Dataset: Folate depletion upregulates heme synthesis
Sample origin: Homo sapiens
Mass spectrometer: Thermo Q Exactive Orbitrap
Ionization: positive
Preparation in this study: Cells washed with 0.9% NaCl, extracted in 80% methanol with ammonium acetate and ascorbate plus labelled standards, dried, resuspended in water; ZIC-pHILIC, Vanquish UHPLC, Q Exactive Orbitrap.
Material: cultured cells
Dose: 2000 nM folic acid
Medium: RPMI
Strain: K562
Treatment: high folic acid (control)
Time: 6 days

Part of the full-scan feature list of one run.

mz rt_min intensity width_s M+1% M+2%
81.393 1.65 1.6e6 17 - -
804.554 1.65 1.4e6 13 47 -
822.636 1.65 1.3e6 13 39 -
800.615 1.65 1.3e6 17 53 -
716.523 1.65 1.3e6 17 37 -
856.585 1.65 1.2e6 13 70 -
830.569 1.65 1.2e6 13 39 -
702.541 1.65 1.2e6 15 - -
860.616 1.65 1.1e6 13 37 -
87.510 1.65 1.1e6 15 - -
794.567 1.65 1.1e6 13 61 -
862.631 1.65 1.0e6 13 60 -
840.646 1.65 1.0e6 19 - -
760.642 1.65 1.0e6 17 - -
798.635 1.65 8.3e5 13 33 -
654.332 1.65 7.0e5 9 - -
790.536 1.65 6.6e5 11 - -
796.582 1.65 6.6e5 9 - -
682.363 1.65 6.3e5 11 - -
429.373 1.65 5.9e5 13 - -
89.842 1.65 5.5e5 13 - -
700.528 1.65 5.0e5 17 - -
742.537 1.65 5.0e5 17 56 -
167.034 1.65 4.9e5 6 - -
87.176 1.65 4.9e5 13 - -
82.731 1.65 4.8e5 9 - -
89.618 1.65 3.7e5 13 - -
883.604 1.65 3.6e5 9 - -
89.841 1.65 3.6e5 13 - -
868.676 1.65 3.4e5 15 - -
92.733 1.65 3.2e5 11 - -
81.617 1.65 3.1e5 9 - -
82.843 1.65 2.9e5 11 - -
86.950 1.65 2.9e5 15 - -
536.166 1.65 2.9e5 6 - -
79.840 1.65 2.9e5 9 - -
92.509 1.65 2.8e5 11 - -
83.066 1.65 2.8e5 13 - -
89.952 1.65 2.8e5 9 - -
828.551 1.65 2.6e5 9 - -
